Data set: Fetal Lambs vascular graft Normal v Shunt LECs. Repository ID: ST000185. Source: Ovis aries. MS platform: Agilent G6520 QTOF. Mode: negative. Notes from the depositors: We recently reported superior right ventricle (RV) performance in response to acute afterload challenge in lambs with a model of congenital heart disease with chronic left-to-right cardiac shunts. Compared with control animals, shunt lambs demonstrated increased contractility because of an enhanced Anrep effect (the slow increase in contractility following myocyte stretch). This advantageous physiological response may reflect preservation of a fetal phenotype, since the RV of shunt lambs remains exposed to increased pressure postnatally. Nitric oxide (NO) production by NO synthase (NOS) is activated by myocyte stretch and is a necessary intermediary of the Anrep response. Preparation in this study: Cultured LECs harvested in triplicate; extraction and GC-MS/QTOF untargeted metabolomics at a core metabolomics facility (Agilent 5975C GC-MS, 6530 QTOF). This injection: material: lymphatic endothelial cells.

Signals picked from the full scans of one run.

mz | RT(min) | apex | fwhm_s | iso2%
243.968 | 7.86 | 1.7e3 | 95 | -
430.969 | 7.86 | 8.6e2 | 34 | -
301.215 | 7.86 | 8.2e2 | 11 | -
249.153 | 7.88 | 9.6e2 | 7 | -
330.979 | 7.88 | 8.9e2 | 23 | -
361.005 | 7.88 | 8.5e2 | 7 | -
436.860 | 7.90 | 1.6e3 | 12 | -
406.865 | 7.90 | 9.9e2 | 24 | -
269.245 | 7.90 | 9.0e2 | 9 | -
498.877 | 7.90 | 8.9e2 | 15 | -
258.918 | 7.90 | 8.2e2 | 7 | -
182.964 | 7.91 | 1.6e3 | 69 | -
156.951 | 7.91 | 9.2e2 | 39 | -
342.957 | 7.91 | 8.8e2 | 7 | -
250.018 | 7.91 | 8.5e2 | 20 | -
235.180 | 7.93 | 1.1e3 | 35 | -
342.963 | 7.95 | 8.5e2 | 40 | -
194.937 | 7.96 | 1.5e3 | 56 | -
176.988 | 7.96 | 8.2e2 | 12 | -
304.988 | 7.98 | 1.5e3 | 42 | -
220.924 | 8.00 | 8.9e2 | 11 | -
138.019 | 8.01 | 1.0e3 | 32 | -
410.849 | 8.03 | 1.4e3 | 16 | -
412.847 | 8.03 | 1.2e3 | 19 | -
256.899 | 8.03 | 9.9e2 | 52 | -
192.884 | 8.05 | 1.4e3 | 12 | -
171.102 | 8.05 | 1.1e3 | 14 | -
269.248 | 8.05 | 9.7e2 | 12 | -
293.191 | 8.05 | 8.6e2 | 8 | -
285.100 | 8.06 | 1.6e3 | 20 | -
278.941 | 8.06 | 9.1e2 | 5 | -
414.827 | 8.06 | 8.6e2 | 18 | -
436.863 | 8.10 | 1.1e3 | 50 | -
188.940 | 8.11 | 1.5e3 | 43 | -
194.884 | 8.11 | 1.5e3 | 12 | -
280.236 | 8.11 | 1.4e3 | 26 | -
291.199 | 8.11 | 1.3e3 | 85 | -
177.038 | 8.11 | 1.2e3 | 33 | -
297.245 | 8.11 | 9.5e2 | 60 | -
344.975 | 8.11 | 8.6e2 | 27 | -
410.853 | 8.13 | 1.2e3 | 9 | -
170.832 | 8.13 | 1.0e3 | 42 | -
363.006 | 8.13 | 9.3e2 | 25 | -
165.002 | 8.15 | 1.1e3 | 16 | -
269.245 | 8.15 | 1.1e3 | 32 | -
202.029 | 8.16 | 1.1e3 | 24 | -
295.227 | 8.16 | 8.9e2 | 44 | -
194.982 | 8.16 | 8.3e2 | 8 | -
202.987 | 8.18 | 1.6e3 | 19 | -
408.861 | 8.20 | 1.4e3 | 85 | -
691.975 | 8.20 | 1.3e3 | 408 | -
482.942 | 8.21 | 8.9e2 | 19 | -
277.206 | 8.23 | 1.1e3 | 14 | -
402.978 | 8.23 | 8.8e2 | 23 | -
203.003 | 8.25 | 1.4e3 | 11 | -
408.856 | 8.25 | 1.0e3 | 8 | -
438.860 | 8.25 | 9.8e2 | 8 | -
361.010 | 8.25 | 9.0e2 | 15 | -
250.021 | 8.26 | 1.0e3 | 5 | -
194.986 | 8.26 | 8.7e2 | 27 | -
780.028 | 8.28 | 1.2e3 | 55 | -
482.931 | 8.28 | 8.7e2 | 25 | -
254.902 | 8.30 | 1.4e3 | 12 | -
247.055 | 8.30 | 1.0e3 | 6 | -
196.876 | 8.30 | 9.1e2 | 6 | -
271.084 | 8.30 | 9.1e2 | 11 | -
192.882 | 8.31 | 1.2e3 | 59 | -
414.812 | 8.31 | 9.8e2 | 6 | -
429.241 | 8.31 | 8.8e2 | 50 | -
230.984 | 8.35 | 1.3e3 | 21 | -
410.849 | 8.36 | 1.3e3 | 11 | -
278.944 | 8.36 | 1.3e3 | 16 | -
420.860 | 8.36 | 1.0e3 | 10 | -
1042.032 | 8.36 | 8.8e2 | 90 | -
262.931 | 8.36 | 8.4e2 | 28 | -
194.886 | 8.38 | 1.4e3 | 17 | -
201.112 | 8.40 | 1.3e3 | 88 | -
134.875 | 8.40 | 8.6e2 | 50 | -
232.925 | 8.41 | 1.3e3 | 58 | -
250.021 | 8.41 | 9.6e2 | 9 | -
426.833 | 8.41 | 8.3e2 | 10 | -
252.902 | 8.43 | 1.2e3 | 69 | -
780.021 | 8.43 | 1.1e3 | 10 | -
264.929 | 8.43 | 8.8e2 | 51 | -
165.003 | 8.43 | 8.4e2 | 7 | -
1040.038 | 8.45 | 1.4e3 | 96 | -
285.100 | 8.45 | 1.3e3 | 46 | -
243.970 | 8.46 | 1.1e3 | 10 | -
170.834 | 8.46 | 9.6e2 | 6 | -
253.023 | 8.48 | 8.2e2 | 18 | -
247.060 | 8.50 | 1.1e3 | 10 | -
352.850 | 8.50 | 8.2e2 | 19 | -
214.144 | 8.51 | 1.7e3 | 15 | -
216.928 | 8.51 | 8.4e2 | 5 | -
280.989 | 8.53 | 1.1e3 | 23 | -
161.004 | 8.53 | 1.0e3 | 11 | -
881.024 | 8.55 | 1.5e3 | 450 | -
882.997 | 8.55 | 1.1e3 | 109 | -
286.974 | 8.55 | 9.5e2 | 15 | -
414.815 | 8.55 | 8.6e2 | 7 | -
173.958 | 8.55 | 8.3e2 | 29 | -
280.236 | 8.56 | 1.4e3 | 101 | -
277.202 | 8.56 | 9.1e2 | 20 | -
184.962 | 8.56 | 8.4e2 | 39 | -
420.859 | 8.58 | 9.7e2 | 9 | -
344.971 | 8.58 | 8.4e2 | 12 | -
164.999 | 8.60 | 1.2e3 | 16 | -
280.996 | 8.60 | 1.1e3 | 7 | -
247.057 | 8.61 | 1.1e3 | 17 | -
365.014 | 8.61 | 8.3e2 | 7 | -
396.838 | 8.63 | 9.9e2 | 7 | -
216.923 | 8.63 | 9.3e2 | 14 | -
984.998 | 8.63 | 9.2e2 | 8 | -
484.940 | 8.63 | 8.4e2 | 17 | -
235.179 | 8.65 | 1.0e3 | 22 | -
186.966 | 8.65 | 9.2e2 | 19 | -
196.877 | 8.65 | 8.9e2 | 23 | -
410.852 | 8.66 | 1.4e3 | 32 | -
278.945 | 8.66 | 1.0e3 | 11 | -
994.028 | 8.66 | 8.6e2 | 26 | -
172.831 | 8.66 | 8.3e2 | 7 | -
177.041 | 8.68 | 1.5e3 | 41 | -
236.006 | 8.68 | 9.3e2 | 12 | -
176.988 | 8.70 | 1.1e3 | 10 | -
202.029 | 8.70 | 1.1e3 | 51 | -
394.846 | 8.70 | 9.9e2 | 37 | -
304.985 | 8.71 | 1.3e3 | 21 | -
422.847 | 8.71 | 1.1e3 | 32 | -
278.942 | 8.71 | 9.9e2 | 27 | -
185.152 | 8.71 | 9.1e2 | 23 | -
161.006 | 8.73 | 1.5e3 | 26 | -
408.859 | 8.73 | 1.4e3 | 50 | -
424.841 | 8.73 | 1.2e3 | 49 | -
188.944 | 8.75 | 1.2e3 | 18 | -
217.071 | 8.75 | 1.0e3 | 5 | -
406.863 | 8.75 | 9.0e2 | 42 | -
984.997 | 8.78 | 1.1e3 | 4 | -
138.019 | 8.78 | 9.7e2 | 89 | -
208.071 | 8.80 | 1.2e3 | 50 | -
151.053 | 8.80 | 1.2e3 | 6 | -
295.229 | 8.80 | 9.3e2 | 27 | -
136.936 | 8.83 | 1.4e3 | 38 | -
252.905 | 8.83 | 1.1e3 | 16 | -
297.157 | 8.83 | 8.7e2 | 15 | -
470.884 | 8.83 | 8.2e2 | 5 | -
194.883 | 8.85 | 1.1e3 | 12 | -
134.873 | 8.85 | 1.1e3 | 25 | -
412.835 | 8.85 | 1.1e3 | 23 | -
241.974 | 8.85 | 8.2e2 | 24 | -
302.986 | 8.86 | 1.7e3 | 8 | -
780.031 | 8.86 | 1.2e3 | 35 | -
249.151 | 8.86 | 8.3e2 | 28 | -
323.014 | 8.88 | 1.2e3 | 6 | -
170.833 | 8.88 | 1.0e3 | 23 | -
216.925 | 8.88 | 9.5e2 | 26 | -
180.996 | 8.88 | 9.4e2 | 20 | -
249.974 | 8.90 | 1.1e3 | 30 | -
247.056 | 8.91 | 1.3e3 | 19 | -
339.199 | 8.91 | 9.2e2 | 44 | -
380.977 | 8.91 | 8.3e2 | 21 | -
263.992 | 8.93 | 8.7e2 | 33 | -
217.068 | 8.96 | 1.3e3 | 5 | -
186.965 | 8.96 | 1.0e3 | 5 | -
293.182 | 8.96 | 1.0e3 | 7 | -
265.148 | 8.98 | 1.3e3 | 31 | -
276.949 | 8.98 | 9.3e2 | 31 | -
156.951 | 8.98 | 8.6e2 | 10 | -
121.031 | 9.00 | 1.7e3 | 40 | -
249.976 | 9.00 | 1.1e3 | 8 | -
146.990 | 9.00 | 1.0e3 | 14 | -
323.008 | 9.01 | 1.2e3 | 9 | -
256.900 | 9.01 | 9.4e2 | 17 | -
151.054 | 9.03 | 1.5e3 | 21 | -
217.071 | 9.03 | 1.4e3 | 9 | -
304.990 | 9.03 | 1.2e3 | 24 | -
243.966 | 9.03 | 8.5e2 | 10 | -
176.990 | 9.05 | 1.0e3 | 13 | -
184.961 | 9.06 | 9.4e2 | 49 | -
171.102 | 9.06 | 8.6e2 | 11 | -
284.267 | 9.08 | 1.5e3 | 130 | -
164.998 | 9.08 | 1.1e3 | 14 | -
199.171 | 9.10 | 1.2e3 | 8 | -
235.184 | 9.10 | 9.0e2 | 7 | -
394.844 | 9.11 | 8.6e2 | 36 | -
202.987 | 9.15 | 1.7e3 | 30 | -
208.069 | 9.15 | 1.0e3 | 25 | -
194.988 | 9.16 | 8.5e2 | 11 | -
311.167 | 9.18 | 1.3e3 | 24 | -
424.842 | 9.18 | 1.1e3 | 12 | -
323.010 | 9.20 | 1.1e3 | 7 | -
410.840 | 9.20 | 1.0e3 | 5 | -
958.967 | 9.20 | 1.0e3 | 10 | -
412.834 | 9.20 | 9.8e2 | 11 | -
396.841 | 9.20 | 9.5e2 | 15 | -
208.933 | 9.20 | 9.3e2 | 6 | -
247.041 | 9.21 | 1.6e3 | 8 | -
199.169 | 9.21 | 1.4e3 | 66 | -
252.902 | 9.21 | 1.2e3 | 84 | -
249.973 | 9.21 | 1.1e3 | 7 | -
172.830 | 9.21 | 1.1e3 | 27 | -
